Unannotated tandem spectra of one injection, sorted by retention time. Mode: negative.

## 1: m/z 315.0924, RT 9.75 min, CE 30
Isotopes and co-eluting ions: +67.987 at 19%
x=53.0501 y=2
x=63.0872 y=3
x=63.9024 y=3
x=68.9945 y=22
x=112.9845 y=100
x=223.0764 y=9
x=223.0896 y=7
x=295.0590 y=4

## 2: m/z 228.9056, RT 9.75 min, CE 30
x=68.9945 y=26
x=102.9280 y=5
x=112.9845 y=100
x=182.9880 y=2
x=196.9155 y=74
x=228.9056 y=38

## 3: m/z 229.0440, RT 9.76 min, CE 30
x=68.9945 y=28
x=102.9280 y=4
x=112.9845 y=100
x=182.9881 y=2
x=196.9155 y=62

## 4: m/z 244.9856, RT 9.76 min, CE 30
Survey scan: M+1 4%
x=112.9846 y=2
x=116.9274 y=2
x=118.9231 y=43
x=180.9888 y=100
x=200.8584 y=1
x=244.9857 y=1

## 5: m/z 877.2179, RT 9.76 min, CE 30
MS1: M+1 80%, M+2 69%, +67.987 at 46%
x=91.0209 y=92
x=96.0582 y=17
x=165.0399 y=23
x=165.1695 y=20
x=173.7931 y=15
x=218.9041 y=17
x=223.0282 y=100
x=251.8677 y=18
x=359.3706 y=16
x=481.2059 y=21
x=541.9997 y=20
x=635.2064 y=20

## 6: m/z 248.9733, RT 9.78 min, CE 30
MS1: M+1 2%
x=154.9729 y=1
x=248.9734 y=100

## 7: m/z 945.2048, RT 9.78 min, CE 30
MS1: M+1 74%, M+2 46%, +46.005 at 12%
x=65.9039 y=11
x=68.9945 y=64
x=72.9977 y=11
x=83.9957 y=11
x=107.1115 y=13
x=112.9844 y=100
x=174.8904 y=10
x=196.1435 y=13
x=224.1851 y=12
x=243.8369 y=11
x=522.6789 y=11
x=702.6577 y=13
x=813.4014 y=11
x=822.9495 y=14
x=846.3116 y=13

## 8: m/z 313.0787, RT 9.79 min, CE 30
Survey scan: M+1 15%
x=53.9570 y=2
x=68.9945 y=4
x=74.9895 y=9
x=91.0209 y=100
x=93.0001 y=3
x=112.9845 y=20
x=129.0356 y=3
x=136.9654 y=3
x=144.9638 y=29
x=223.1140 y=10
x=254.2953 y=3
x=273.8871 y=2
x=297.0477 y=4

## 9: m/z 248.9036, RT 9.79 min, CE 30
x=154.9730 y=100

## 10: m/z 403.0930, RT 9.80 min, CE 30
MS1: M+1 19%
x=100.9325 y=66
x=115.9197 y=100
x=131.1617 y=6
x=158.9748 y=64
x=221.7840 y=20
x=221.7962 y=18
x=221.8136 y=8
x=221.9988 y=10
x=222.0245 y=7
x=249.9228 y=6
x=276.1944 y=6

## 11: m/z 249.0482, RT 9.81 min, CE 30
x=248.9426 y=1
x=248.9494 y=1
x=248.9734 y=100
x=249.0038 y=1

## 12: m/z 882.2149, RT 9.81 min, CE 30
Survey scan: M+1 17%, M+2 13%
x=64.0636 y=24
x=66.9147 y=26
x=72.8915 y=26
x=91.0209 y=100
x=100.0943 y=25
x=165.0405 y=27
x=223.0282 y=44
x=248.2678 y=28
x=303.8772 y=25
x=518.7288 y=26
x=552.5014 y=28
x=730.8629 y=31
x=739.5002 y=33

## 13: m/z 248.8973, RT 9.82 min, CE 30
x=248.9012 y=1
x=248.9431 y=1
x=248.9734 y=100
x=249.0042 y=1

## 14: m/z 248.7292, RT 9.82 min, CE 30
x=112.9845 y=86
x=154.9731 y=100

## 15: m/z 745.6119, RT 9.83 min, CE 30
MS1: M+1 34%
x=112.9840 y=100
x=115.0752 y=71
x=129.8455 y=72
x=354.6559 y=86
x=600.9539 y=95
x=607.3864 y=78
x=730.1090 y=91

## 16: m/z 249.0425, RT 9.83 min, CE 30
x=154.9728 y=100

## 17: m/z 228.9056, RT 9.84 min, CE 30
x=68.9945 y=25
x=102.9280 y=2
x=112.9845 y=100
x=182.9880 y=2
x=196.9155 y=31
x=228.9055 y=19

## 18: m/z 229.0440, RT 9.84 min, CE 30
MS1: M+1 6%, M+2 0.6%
x=68.9945 y=28
x=102.9281 y=2
x=112.9845 y=100
x=182.9880 y=2
x=196.9155 y=33

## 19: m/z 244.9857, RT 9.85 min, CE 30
x=112.9845 y=1
x=118.9231 y=23
x=180.9888 y=100
x=201.8491 y=1

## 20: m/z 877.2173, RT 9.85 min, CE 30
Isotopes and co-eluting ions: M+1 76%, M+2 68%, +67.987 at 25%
x=74.9896 y=7
x=78.0800 y=1
x=85.1198 y=1
x=91.0210 y=100
x=93.0002 y=4
x=149.0087 y=10
x=165.0401 y=51
x=176.9419 y=1
x=223.0282 y=87
x=239.0594 y=4
x=297.0466 y=4
x=320.2192 y=2
x=363.6848 y=1
x=478.1096 y=2
x=481.0018 y=2
x=753.6118 y=2

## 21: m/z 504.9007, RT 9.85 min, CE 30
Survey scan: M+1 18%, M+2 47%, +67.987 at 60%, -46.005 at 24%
x=63.9525 y=17
x=118.0224 y=19
x=221.2191 y=100
x=221.2318 y=18
x=318.1497 y=20
x=390.4797 y=16

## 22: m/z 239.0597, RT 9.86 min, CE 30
x=91.0209 y=8
x=223.0282 y=100

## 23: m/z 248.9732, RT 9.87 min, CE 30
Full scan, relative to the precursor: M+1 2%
x=154.9727 y=1
x=248.9734 y=100

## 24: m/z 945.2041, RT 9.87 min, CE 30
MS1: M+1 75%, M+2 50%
x=68.9945 y=61
x=69.1016 y=5
x=80.0323 y=4
x=112.9845 y=100
x=152.1629 y=5
x=178.9455 y=5
x=179.7877 y=5
x=328.0109 y=6
x=367.1759 y=5
x=380.7211 y=5
x=515.3221 y=5
x=657.3370 y=5
x=696.3979 y=5
x=734.5488 y=5

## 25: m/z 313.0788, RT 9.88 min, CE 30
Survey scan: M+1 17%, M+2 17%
x=54.0533 y=1
x=56.9335 y=1
x=64.0169 y=1
x=74.9896 y=8
x=91.0209 y=100
x=93.0002 y=2
x=98.8940 y=1
x=112.9845 y=5
x=115.0077 y=1
x=121.0288 y=1
x=124.1115 y=2
x=135.1605 y=1
x=144.9638 y=13
x=197.1394 y=1
x=223.1044 y=2
x=223.1189 y=3
x=235.0970 y=1
x=297.0466 y=2

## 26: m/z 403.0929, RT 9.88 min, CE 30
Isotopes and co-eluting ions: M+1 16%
x=64.0086 y=5
x=100.9325 y=73
x=102.1044 y=6
x=115.9197 y=100
x=134.0320 y=5
x=158.9745 y=67
x=166.1225 y=6
x=198.2301 y=5
x=221.9966 y=22
x=222.0102 y=10
x=236.0235 y=5
x=255.9154 y=6
x=316.2654 y=5

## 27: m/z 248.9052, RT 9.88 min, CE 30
x=154.9731 y=96
x=248.9013 y=100

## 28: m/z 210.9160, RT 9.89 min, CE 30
x=91.0816 y=2
x=100.9333 y=2
x=112.9846 y=8
x=115.9197 y=5
x=116.9287 y=100
x=164.1436 y=2
x=210.9162 y=69

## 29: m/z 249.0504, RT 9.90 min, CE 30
x=112.9846 y=100

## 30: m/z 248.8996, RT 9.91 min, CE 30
x=248.9425 y=1
x=248.9494 y=1
x=248.9734 y=100
x=248.9972 y=1

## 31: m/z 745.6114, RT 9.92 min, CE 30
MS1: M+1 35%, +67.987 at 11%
x=143.9588 y=93
x=241.7974 y=90
x=358.4295 y=94
x=619.3729 y=98
x=650.3793 y=100

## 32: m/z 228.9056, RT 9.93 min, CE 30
x=68.9945 y=27
x=102.9280 y=3
x=112.9845 y=100
x=115.0500 y=1
x=182.9881 y=2
x=196.9156 y=62
x=228.9057 y=31

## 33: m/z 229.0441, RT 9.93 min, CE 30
x=68.9945 y=28
x=102.9280 y=4
x=112.9845 y=100
x=182.9879 y=2
x=196.9155 y=62

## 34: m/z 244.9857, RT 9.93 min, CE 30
x=99.9245 y=1
x=112.9842 y=2
x=116.9273 y=2
x=118.9231 y=36
x=180.9888 y=100
x=201.8490 y=2
x=224.8894 y=3

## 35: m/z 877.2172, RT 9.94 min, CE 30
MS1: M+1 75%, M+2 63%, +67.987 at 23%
x=91.0209 y=100
x=93.9673 y=15
x=165.0402 y=56
x=223.0281 y=64
x=267.0348 y=12
x=370.2853 y=15
x=382.1956 y=16
x=635.6761 y=13
x=644.7447 y=15
x=753.9630 y=15

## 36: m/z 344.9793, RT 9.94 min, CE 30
x=63.9855 y=9
x=73.0081 y=10
x=134.1254 y=10
x=280.9834 y=100
x=322.1878 y=12

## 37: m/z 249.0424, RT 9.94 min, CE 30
x=248.9424 y=1
x=248.9494 y=1
x=248.9734 y=100
x=248.9971 y=1
x=249.0035 y=1
x=249.0496 y=1

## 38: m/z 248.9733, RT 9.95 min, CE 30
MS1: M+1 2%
x=248.9012 y=1
x=248.9427 y=1
x=248.9496 y=1
x=248.9734 y=100
x=249.0039 y=1

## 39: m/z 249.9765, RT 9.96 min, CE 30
x=103.9190 y=1
x=249.9767 y=100

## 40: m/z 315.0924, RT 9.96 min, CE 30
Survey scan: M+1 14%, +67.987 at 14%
x=64.0739 y=4
x=68.9945 y=27
x=91.0209 y=4
x=112.9845 y=100
x=223.0716 y=4
x=223.0855 y=11

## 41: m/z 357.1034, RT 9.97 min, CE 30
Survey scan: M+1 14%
x=65.9006 y=1
x=68.9945 y=22
x=112.9845 y=100
x=113.0076 y=1
x=115.9194 y=1
x=174.9554 y=1
x=195.7885 y=1
x=222.0047 y=5
x=222.0180 y=2

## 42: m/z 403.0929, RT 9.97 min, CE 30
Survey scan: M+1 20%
x=69.0504 y=5
x=94.1040 y=5
x=100.9325 y=77
x=115.9196 y=100
x=158.9748 y=64
x=217.9787 y=6
x=221.9940 y=19
x=222.0092 y=10
x=386.6779 y=6

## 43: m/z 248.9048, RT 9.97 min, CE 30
x=248.9423 y=1
x=248.9733 y=100
x=249.0037 y=1
x=249.0457 y=1

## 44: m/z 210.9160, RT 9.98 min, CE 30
x=50.9983 y=1
x=68.9944 y=2
x=99.9244 y=2
x=106.1176 y=1
x=112.9844 y=9
x=115.9196 y=4
x=116.8964 y=2
x=116.9286 y=100
x=138.9878 y=2
x=155.0883 y=1
x=167.1065 y=2
x=210.9161 y=73

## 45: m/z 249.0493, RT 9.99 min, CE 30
x=248.9014 y=1
x=248.9735 y=100
x=249.0043 y=1

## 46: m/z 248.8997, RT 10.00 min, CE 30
x=248.9433 y=1
x=248.9734 y=100
x=249.0043 y=1

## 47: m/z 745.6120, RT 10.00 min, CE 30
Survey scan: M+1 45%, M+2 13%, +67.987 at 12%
x=96.1086 y=76
x=109.8724 y=75
x=163.9104 y=79
x=188.9276 y=92
x=207.2555 y=93
x=225.7731 y=89
x=267.8696 y=91
x=378.4236 y=100
x=442.1575 y=89

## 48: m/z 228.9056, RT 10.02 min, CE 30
x=68.9945 y=26
x=102.9281 y=4
x=112.9846 y=100
x=124.9302 y=1
x=182.9881 y=2
x=196.9155 y=73
x=228.9056 y=38

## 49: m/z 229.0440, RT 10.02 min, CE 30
x=68.9945 y=28
x=102.9281 y=4
x=112.9845 y=100
x=182.9881 y=2
x=196.9155 y=68

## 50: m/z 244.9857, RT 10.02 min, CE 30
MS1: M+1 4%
x=76.0576 y=1
x=112.9845 y=2
x=116.9275 y=3
x=118.9231 y=39
x=180.9888 y=100
x=201.8493 y=2
x=224.8930 y=3

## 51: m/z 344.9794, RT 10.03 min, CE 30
x=60.9506 y=12
x=63.0002 y=12
x=69.0622 y=11
x=78.9440 y=11
x=99.1155 y=12
x=115.9194 y=15
x=157.0691 y=12
x=212.0816 y=12
x=240.2924 y=11
x=276.9749 y=12
x=280.9831 y=100

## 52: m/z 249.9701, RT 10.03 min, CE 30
x=103.9192 y=100

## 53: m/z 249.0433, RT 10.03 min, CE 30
x=248.9433 y=1
x=248.9734 y=100
x=249.0044 y=1

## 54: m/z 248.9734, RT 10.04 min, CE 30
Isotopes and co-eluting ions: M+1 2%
x=248.9027 y=1
x=248.9734 y=100
x=249.0042 y=1

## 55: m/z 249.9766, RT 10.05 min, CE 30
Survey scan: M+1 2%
x=103.9190 y=1
x=249.9768 y=100

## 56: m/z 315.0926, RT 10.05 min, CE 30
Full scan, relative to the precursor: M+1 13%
x=54.0706 y=4
x=66.0122 y=3
x=68.9944 y=22
x=77.9428 y=4
x=80.9617 y=4
x=91.0208 y=5
x=99.9248 y=5
x=102.1390 y=4
x=112.9845 y=100
x=116.8392 y=3
x=154.9731 y=5
x=159.9752 y=3
x=197.1896 y=4
x=223.0825 y=12
x=256.0194 y=3

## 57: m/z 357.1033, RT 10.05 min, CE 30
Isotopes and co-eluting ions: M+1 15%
x=68.9945 y=25
x=73.9974 y=1
x=91.0800 y=1
x=112.9624 y=1
x=112.9845 y=100
x=117.8860 y=1
x=121.0285 y=1
x=144.8592 y=1
x=341.8075 y=1

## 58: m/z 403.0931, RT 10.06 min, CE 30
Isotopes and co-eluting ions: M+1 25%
x=76.0007 y=4
x=100.9325 y=71
x=105.9483 y=4
x=112.9848 y=4
x=115.9196 y=100
x=116.9644 y=4
x=149.0421 y=4
x=158.9747 y=75
x=221.9893 y=9
x=222.0050 y=15
x=225.8713 y=4

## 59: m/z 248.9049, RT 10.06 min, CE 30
x=248.9425 y=1
x=248.9496 y=1
x=248.9734 y=100
x=249.0038 y=1
x=249.0454 y=1

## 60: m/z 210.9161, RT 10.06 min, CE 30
x=66.9901 y=2
x=68.9945 y=1
x=73.9288 y=1
x=99.9248 y=2
x=112.9846 y=6
x=115.9197 y=3
x=116.8962 y=3
x=116.9287 y=100
x=147.0299 y=1
x=167.1069 y=2
x=178.8580 y=6
x=197.2523 y=1
x=210.9161 y=61

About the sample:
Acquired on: Thermo Q Exactive HF-X Orbitrap
Method: reversed phase C30, polarity switching
Run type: pooled QC
Run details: material: Blood (plasma); sec fraction: QC Pool; sample source: Plasma VLDL Fraction
Data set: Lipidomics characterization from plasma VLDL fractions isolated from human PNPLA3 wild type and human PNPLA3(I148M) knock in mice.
